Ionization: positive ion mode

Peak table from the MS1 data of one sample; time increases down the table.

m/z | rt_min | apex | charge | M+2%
102.125 | 14.31 | 8.1e0 | - | -
223.987 | 14.32 | 3.0e1 | - | -
600.421 | 14.32 | 2.6e1 | - | -
182.964 | 14.32 | 4.2e1 | - | -
384.196 | 14.32 | 2.1e1 | - | -
540.534 | 14.33 | 1.1e1 | - | -
673.425 | 14.33 | 8.1e0 | - | -
633.414 | 14.34 | 4.8e1 | 1 | -
144.980 | 14.34 | 1.6e1 | - | -
672.442 | 14.34 | 1.5e1 | - | -
117.962 | 14.34 | 1.2e1 | - | -
101.009 | 14.34 | 9.1e0 | - | -
616.403 | 14.35 | 4.2e1 | - | -
186.978 | 14.36 | 4.1e1 | - | -
270.096 | 14.36 | 3.9e1 | - | -
163.992 | 14.36 | 8.1e0 | - | -
536.187 | 14.37 | 1.9e1 | - | -
101.010 | 14.37 | 1.2e1 | - | -
224.986 | 14.37 | 1.2e1 | - | -
488.384 | 14.37 | 9.1e0 | - | -
256.919 | 14.37 | 7.1e0 | - | -
795.552 | 14.38 | 1.1e1 | - | -
312.264 | 14.38 | 1.6e1 | - | -
564.547 | 14.38 | 1.2e1 | - | -
100.958 | 14.38 | 8.1e0 | - | -
352.334 | 14.38 | 6.1e0 | - | -
550.523 | 14.39 | 1.1e1 | - | -
634.630 | 14.39 | 6.1e0 | - | -
142.991 | 14.40 | 2.1e1 | - | -
540.200 | 14.40 | 1.7e1 | - | -
467.255 | 14.40 | 1.4e1 | - | -
141.958 | 14.41 | 3.9e1 | - | -
165.992 | 14.41 | 2.1e1 | - | -
183.961 | 14.41 | 1.0e1 | - | -
113.518 | 14.41 | 9.1e0 | - | -
528.414 | 14.41 | 6.7e0 | - | -
241.883 | 14.42 | 3.2e1 | - | -
522.499 | 14.42 | 7.1e0 | - | -
313.270 | 14.43 | 3.4e1 | - | -
537.194 | 14.43 | 2.0e1 | - | -
140.950 | 14.43 | 1.4e1 | - | -
543.182 | 14.43 | 7.1e0 | - | -
269.100 | 14.43 | 1.2e1 | - | -
566.559 | 14.43 | 1.1e1 | - | -
487.381 | 14.43 | 7.1e0 | - | -
498.503 | 14.43 | 7.1e0 | - | -
541.190 | 14.45 | 3.8e1 | - | -
115.967 | 14.45 | 3.1e1 | - | -
178.993 | 14.45 | 6.1e0 | - | -
186.976 | 14.46 | 3.5e1 | - | -
506.255 | 14.46 | 1.4e1 | - | -
156.991 | 14.46 | 1.4e1 | - | -
408.376 | 14.46 | 1.2e1 | - | -
702.540 | 14.46 | 1.0e1 | - | -
167.989 | 14.46 | 8.1e0 | - | -
448.246 | 14.47 | 3.8e1 | - | -
100.958 | 14.47 | 1.3e1 | - | -
114.015 | 14.47 | 1.1e1 | - | -
489.329 | 14.48 | 6.1e0 | - | -
536.522 | 14.49 | 8.1e0 | - | -
494.475 | 14.49 | 7.1e0 | - | -
467.272 | 14.49 | 2.6e1 | - | -
378.351 | 14.49 | 1.4e1 | - | -
223.988 | 14.50 | 2.8e1 | - | -
110.519 | 14.50 | 8.1e0 | - | -
186.982 | 14.51 | 3.7e1 | - | -
542.209 | 14.52 | 1.2e1 | - | -
146.993 | 14.52 | 6.7e0 | - | -
149.018 | 14.53 | 7.8e0 | - | -
560.505 | 14.53 | 7.1e0 | - | -
100.955 | 14.53 | 6.5e0 | - | -
109.518 | 14.53 | 6.4e0 | - | -
466.270 | 14.54 | 3.2e1 | - | -
245.882 | 14.54 | 3.1e1 | - | -
113.966 | 14.54 | 2.7e1 | - | -
566.575 | 14.54 | 9.7e0 | - | -
512.222 | 14.54 | 6.1e0 | - | -
112.519 | 14.54 | 4.3e1 | - | -
485.280 | 14.54 | 1.4e1 | - | -
138.976 | 14.54 | 1.4e1 | - | -
399.319 | 14.54 | 8.1e0 | - | -
114.023 | 14.54 | 7.1e0 | - | -
408.381 | 14.54 | 7.1e0 | - | -
778.519 | 14.54 | 7.1e0 | - | -
145.957 | 14.55 | 2.7e1 | - | -
284.911 | 14.55 | 2.3e1 | - | -
101.509 | 14.55 | 1.5e1 | - | -
590.565 | 14.55 | 1.3e1 | - | -
137.969 | 14.55 | 1.1e1 | - | -
580.214 | 14.55 | 9.1e0 | - | -
113.016 | 14.56 | 4.0e1 | - | -
540.204 | 14.56 | 2.4e1 | - | -
207.009 | 14.56 | 7.1e0 | - | -
290.611 | 14.57 | 1.5e1 | - | -
466.432 | 14.57 | 1.5e1 | - | -
274.866 | 14.57 | 1.1e1 | - | -
582.593 | 14.57 | 1.0e1 | - | -
480.466 | 14.57 | 7.1e0 | - | -
546.486 | 14.57 | 6.1e0 | - | -
507.267 | 14.58 | 2.9e1 | - | -
117.964 | 14.58 | 1.5e1 | - | -
244.884 | 14.58 | 9.5e0 | - | -
508.481 | 14.58 | 9.1e0 | - | -
600.557 | 14.58 | 7.1e0 | - | -
524.519 | 14.59 | 1.5e1 | - | -
223.993 | 14.60 | 3.6e1 | - | -
626.570 | 14.60 | 5.8e0 | - | -
142.992 | 14.60 | 2.1e1 | - | -
543.181 | 14.60 | 1.1e1 | - | -
270.099 | 14.61 | 4.6e1 | - | -
927.233 | 14.61 | 1.0e1 | - | -
354.942 | 14.61 | 6.7e0 | - | -
449.253 | 14.62 | 1.8e1 | - | -
295.897 | 14.62 | 6.1e0 | - | -
245.886 | 14.63 | 2.5e1 | - | -
158.971 | 14.63 | 1.9e1 | - | -
558.502 | 14.63 | 6.2e0 | - | -
291.618 | 14.64 | 1.3e1 | - | -
534.504 | 14.64 | 1.1e1 | - | -
100.957 | 14.64 | 9.1e0 | - | -
284.918 | 14.65 | 3.0e1 | - | -
485.300 | 14.65 | 1.8e1 | - | -
536.524 | 14.65 | 1.4e1 | - | -
480.458 | 14.65 | 1.3e1 | - | -
101.506 | 14.65 | 1.3e1 | - | -
526.439 | 14.65 | 1.2e1 | - | -
178.997 | 14.65 | 9.1e0 | - | -
270.095 | 14.65 | 4.0e1 | - | -
145.953 | 14.65 | 2.7e1 | - | -
592.561 | 14.65 | 1.1e1 | - | -
102.128 | 14.66 | 8.4e0 | - | -
483.262 | 14.67 | 1.3e1 | - | -
562.539 | 14.67 | 1.2e1 | - | -
337.273 | 14.67 | 1.1e1 | - | -
577.552 | 14.67 | 6.1e0 | - | -
100.014 | 14.68 | 2.4e1 | - | -
543.191 | 14.68 | 1.2e1 | - | -
464.424 | 14.68 | 1.0e1 | - | -
654.326 | 14.69 | 2.0e1 | - | -
659.303 | 14.69 | 1.6e1 | - | -
566.559 | 14.69 | 1.5e1 | - | -
580.591 | 14.69 | 1.3e1 | - | -
468.444 | 14.69 | 1.3e1 | - | -
528.412 | 14.69 | 8.1e0 | - | -
658.500 | 14.69 | 7.1e0 | - | -
541.190 | 14.70 | 4.5e1 | - | -
512.495 | 14.70 | 1.6e1 | - | -
156.988 | 14.70 | 1.3e1 | - | -
536.185 | 14.70 | 9.1e0 | - | -
186.982 | 14.71 | 4.4e1 | - | -
154.963 | 14.71 | 1.0e1 | - | -
141.986 | 14.71 | 4.9e1 | - | -
300.977 | 14.72 | 9.1e0 | - | -
137.961 | 14.73 | 1.4e1 | - | -
117.960 | 14.73 | 1.3e1 | - | -
113.965 | 14.74 | 2.8e1 | - | -
158.964 | 14.74 | 2.0e1 | - | -
313.897 | 14.74 | 1.2e1 | - | -
478.447 | 14.74 | 8.1e0 | - | -
224.997 | 14.75 | 1.1e1 | - | -
282.908 | 14.75 | 9.1e0 | - | -
271.097 | 14.76 | 3.0e1 | - | -
314.277 | 14.76 | 2.4e1 | - | -
639.122 | 14.76 | 1.8e1 | - | -
544.476 | 14.76 | 8.1e0 | - | -
241.888 | 14.77 | 4.1e1 | - | -
290.611 | 14.77 | 1.6e1 | - | -
616.574 | 14.77 | 1.1e1 | - | -
442.445 | 14.77 | 1.1e1 | - | -
270.100 | 14.78 | 4.5e1 | - | -
540.192 | 14.78 | 2.5e1 | - | -
519.466 | 14.78 | 9.1e0 | - | -
602.556 | 14.80 | 1.0e1 | - | -
542.189 | 14.81 | 1.5e1 | - | -
684.602 | 14.81 | 7.1e0 | - | -
145.961 | 14.82 | 3.4e1 | - | -
113.964 | 14.82 | 2.8e1 | - | -
304.971 | 14.82 | 1.3e1 | - | -
580.564 | 14.82 | 2.0e1 | - | -
639.132 | 14.83 | 2.6e1 | - | -
286.908 | 14.83 | 2.0e1 | - | -
510.484 | 14.83 | 2.0e1 | - | -
520.485 | 14.83 | 1.7e1 | - | -
138.976 | 14.83 | 1.6e1 | - | -
566.560 | 14.83 | 1.5e1 | - | -
291.892 | 14.83 | 1.2e1 | - | -
501.368 | 14.83 | 8.1e0 | - | -
596.599 | 14.84 | 1.3e1 | - | -
715.185 | 14.84 | 1.1e1 | - | -
300.979 | 14.84 | 1.1e1 | - | -
125.969 | 14.84 | 8.1e0 | - | -
540.199 | 14.85 | 2.0e1 | - | -
580.574 | 14.85 | 1.6e1 | - | -
433.231 | 14.85 | 1.3e1 | - | -
101.010 | 14.85 | 1.3e1 | - | -
506.475 | 14.86 | 2.2e1 | - | -
632.603 | 14.86 | 1.5e1 | - | -
156.993 | 14.86 | 1.1e1 | - | -
574.531 | 14.86 | 9.1e0 | - | -
186.982 | 14.87 | 4.5e1 | - | -
524.504 | 14.87 | 2.0e1 | - | -
578.188 | 14.87 | 1.4e1 | - | -
300.984 | 14.87 | 1.1e1 | - | -
271.101 | 14.87 | 2.7e1 | - | -
144.982 | 14.87 | 2.5e1 | - | -
552.555 | 14.87 | 2.2e1 | - | -
270.600 | 14.87 | 1.5e1 | - | -
110.519 | 14.87 | 6.1e0 | - | -
101.959 | 14.87 | 5.2e0 | - | -
537.183 | 14.88 | 3.1e1 | - | -
302.983 | 14.88 | 2.5e1 | - | -
291.115 | 14.88 | 6.1e0 | - | -
594.596 | 14.89 | 1.3e1 | - | -
213.889 | 14.89 | 1.0e1 | - | -
685.108 | 14.89 | 9.1e0 | - | -
270.100 | 14.90 | 3.8e1 | - | -
282.284 | 14.90 | 2.7e1 | - | -
494.475 | 14.90 | 2.4e1 | - | -
684.155 | 14.90 | 1.0e1 | - | -
521.461 | 14.90 | 8.1e0 | - | -
389.814 | 14.90 | 6.1e0 | - | -
604.581 | 14.91 | 1.8e1 | - | -
560.518 | 14.91 | 1.4e1 | - | -
137.964 | 14.91 | 1.2e1 | - | -
535.516 | 14.91 | 9.1e0 | - | -
284.909 | 14.92 | 3.9e1 | - | -
540.190 | 14.92 | 1.9e1 | - | -
608.620 | 14.92 | 1.6e1 | - | -
538.193 | 14.92 | 1.2e1 | - | -
102.130 | 14.92 | 9.2e0 | - | -
547.509 | 14.92 | 7.3e0 | - | -
100.012 | 14.93 | 3.3e1 | - | -
156.988 | 14.93 | 1.5e1 | - | -
554.549 | 14.93 | 1.3e1 | - | -
103.963 | 14.93 | 8.2e0 | - | -
614.544 | 14.93 | 6.1e0 | - | -
537.191 | 14.94 | 2.6e1 | - | -
538.520 | 14.94 | 2.3e1 | - | -
103.959 | 14.94 | 1.3e1 | - | -
485.267 | 14.94 | 1.1e1 | - | -
429.315 | 14.94 | 8.1e0 | - | -
536.519 | 14.95 | 1.9e1 | - | -
536.507 | 14.96 | 1.9e1 | - | -
543.188 | 14.96 | 1.4e1 | - | -
480.452 | 14.97 | 1.5e1 | - | -
482.487 | 14.97 | 1.3e1 | - | -
314.285 | 14.97 | 1.3e1 | - | -
291.893 | 14.97 | 7.1e0 | - | -
101.070 | 14.98 | 3.7e1 | - | -
506.259 | 14.98 | 1.7e1 | - | -
224.991 | 14.98 | 1.0e1 | - | -
609.620 | 14.98 | 1.0e1 | - | -
270.097 | 14.98 | 2.6e1 | - | -
566.564 | 14.98 | 2.3e1 | - | -
606.589 | 14.98 | 2.2e1 | - | -
137.965 | 14.98 | 1.8e1 | - | -
302.979 | 14.99 | 2.3e1 | - | -
594.586 | 14.99 | 1.9e1 | - | -
618.592 | 14.99 | 1.4e1 | - | -
182.191 | 14.99 | 1.3e1 | - | -
145.956 | 15.00 | 3.8e1 | - | -
507.258 | 15.00 | 3.2e1 | - | -
453.784 | 15.00 | 2.7e1 | - | -
178.991 | 15.00 | 1.4e1 | - | -
630.605 | 15.00 | 1.4e1 | - | -
524.512 | 15.01 | 2.3e1 | - | -
566.553 | 15.01 | 2.2e1 | - | -
561.520 | 15.01 | 7.1e0 | - | -
562.534 | 15.02 | 1.9e1 | - | -
492.459 | 15.02 | 1.5e1 | - | -
457.350 | 15.02 | 7.1e0 | - | -
564.550 | 15.03 | 2.8e1 | - | -
101.507 | 15.04 | 4.6e1 | - | -
145.959 | 15.04 | 4.2e1 | - | -
284.912 | 15.04 | 3.8e1 | - | -
313.910 | 15.04 | 2.4e1 | - | -
537.185 | 15.04 | 2.2e1 | - | -
466.257 | 15.04 | 1.9e1 | - | -
552.550 | 15.04 | 1.8e1 | - | -
579.587 | 15.04 | 1.0e1 | - | -
580.584 | 15.05 | 2.5e1 | - | -
163.992 | 15.05 | 2.1e1 | - | -
619.615 | 15.05 | 9.1e0 | - | -
109.023 | 15.05 | 8.3e0 | - | -
534.486 | 15.06 | 2.0e1 | - | -
641.116 | 15.06 | 1.5e1 | - | -
621.612 | 15.06 | 1.1e1 | - | -
576.551 | 15.07 | 2.4e1 | - | -
124.963 | 15.07 | 2.3e1 | - | -
311.263 | 15.07 | 1.7e1 | - | -
287.899 | 15.07 | 1.1e1 | - | -
552.539 | 15.08 | 3.1e1 | - | -
548.509 | 15.08 | 3.0e1 | - | -
100.961 | 15.08 | 2.3e1 | - | -
604.564 | 15.08 | 2.2e1 | - | -
549.522 | 15.08 | 1.6e1 | - | -
357.260 | 15.08 | 1.6e1 | - | -
590.572 | 15.08 | 1.5e1 | - | -
927.257 | 15.08 | 1.4e1 | - | -
484.489 | 15.08 | 1.3e1 | - | -
379.301 | 15.08 | 1.0e1 | - | -
111.278 | 15.08 | 9.0e0 | - | -
561.518 | 15.08 | 8.1e0 | - | -
607.602 | 15.09 | 1.8e1 | - | -
609.599 | 15.09 | 1.0e1 | - | -
286.908 | 15.09 | 2.5e1 | - | -
111.974 | 15.09 | 1.4e1 | - | -
149.031 | 15.09 | 1.2e1 | - | -
142.989 | 15.10 | 4.8e1 | - | -
465.257 | 15.10 | 4.0e1 | - | -
550.530 | 15.10 | 3.6e1 | - | -
622.627 | 15.10 | 2.7e1 | - | -
510.497 | 15.10 | 2.7e1 | - | -
244.885 | 15.10 | 1.8e1 | - | -
672.627 | 15.10 | 1.0e1 | - | -
109.020 | 15.10 | 9.0e0 | - | -
482.473 | 15.11 | 2.3e1 | - | -
167.986 | 15.11 | 1.8e1 | - | -
113.518 | 15.11 | 1.4e1 | - | -
660.641 | 15.11 | 1.3e1 | - | -
341.899 | 15.11 | 1.3e1 | - | -
246.878 | 15.11 | 1.2e1 | - | -
633.615 | 15.11 | 1.0e1 | - | -
638.650 | 15.12 | 1.6e1 | - | -
539.535 | 15.12 | 1.4e1 | - | -
580.224 | 15.12 | 1.2e1 | - | -
508.489 | 15.13 | 2.7e1 | - | -
102.507 | 15.13 | 1.5e1 | - | -
304.974 | 15.13 | 6.1e0 | - | -
245.880 | 15.14 | 4.7e1 | - | -
158.967 | 15.14 | 3.4e1 | - | -
117.962 | 15.14 | 2.9e1 | - | -
596.620 | 15.14 | 2.2e1 | - | -
110.518 | 15.14 | 2.0e1 | - | -
453.781 | 15.15 | 3.9e1 | - | -
604.587 | 15.15 | 2.8e1 | - | -
105.954 | 15.15 | 1.4e1 | - | -
102.132 | 15.15 | 1.3e1 | - | -
574.529 | 15.15 | 2.8e1 | - | -
662.646 | 15.15 | 1.6e1 | - | -
166.994 | 15.15 | 1.1e1 | - | -
101.964 | 15.16 | 1.6e1 | - | -
609.621 | 15.16 | 1.4e1 | - | -
621.133 | 15.16 | 1.3e1 | - | -
499.506 | 15.16 | 1.2e1 | - | -
300.888 | 15.16 | 1.0e1 | - | -
163.995 | 15.17 | 2.8e1 | - | -
178.989 | 15.17 | 1.9e1 | - | -
676.689 | 15.17 | 1.2e1 | - | -
126.966 | 15.17 | 9.1e0 | - | -
142.993 | 15.18 | 4.6e1 | - | -
284.914 | 15.18 | 4.2e1 | - | -
510.487 | 15.18 | 3.1e1 | - | -
137.969 | 15.18 | 2.6e1 | - | -
505.243 | 15.18 | 2.4e1 | - | -
664.665 | 15.18 | 1.2e1 | - | -
522.495 | 15.19 | 3.2e1 | - | -
146.985 | 15.19 | 2.9e1 | - | -
554.569 | 15.19 | 2.7e1 | - | -
544.480 | 15.19 | 1.3e1 | - | -
580.211 | 15.19 | 9.1e0 | - | -
149.025 | 15.19 | 9.1e0 | - | -
538.526 | 15.20 | 3.1e1 | - | -
182.192 | 15.20 | 2.2e1 | - | -
244.886 | 15.20 | 2.1e1 | - | -
109.519 | 15.20 | 1.3e1 | - | -
138.983 | 15.20 | 4.4e1 | - | -
622.621 | 15.20 | 2.2e1 | - | -
103.957 | 15.20 | 2.1e1 | - | -
112.966 | 15.20 | 1.4e1 | - | -
102.510 | 15.20 | 1.1e1 | - | -
131.530 | 15.20 | 9.1e0 | - | -
594.591 | 15.21 | 3.0e1 | - | -
548.519 | 15.21 | 2.9e1 | - | -
496.483 | 15.21 | 2.9e1 | - | -
581.565 | 15.21 | 1.8e1 | - | -
112.973 | 15.21 | 1.5e1 | - | -
479.433 | 15.22 | 1.5e1 | - | -
555.581 | 15.22 | 1.3e1 | - | -
112.273 | 15.22 | 1.0e1 | - | -
617.415 | 15.22 | 1.0e1 | - | -
179.996 | 15.22 | 9.1e0 | - | -
456.450 | 15.22 | 8.1e0 | - | -
137.965 | 15.23 | 2.6e1 | - | -
565.553 | 15.23 | 2.3e1 | - | -
632.602 | 15.23 | 2.1e1 | - | -
167.992 | 15.23 | 1.8e1 | - | -
523.504 | 15.23 | 1.4e1 | - | -
690.683 | 15.23 | 1.3e1 | - | -
100.958 | 15.24 | 2.4e1 | - | -
539.536 | 15.24 | 1.8e1 | - | -
492.810 | 15.24 | 1.2e1 | - | -
224.987 | 15.24 | 1.0e1 | - | -
158.963 | 15.25 | 3.3e1 | - | -
512.520 | 15.25 | 2.3e1 | - | -
646.622 | 15.25 | 2.1e1 | - | -
111.280 | 15.25 | 8.8e0 | - | -
508.491 | 15.26 | 2.7e1 | - | -
520.492 | 15.26 | 2.3e1 | - | -
535.494 | 15.26 | 1.8e1 | - | -
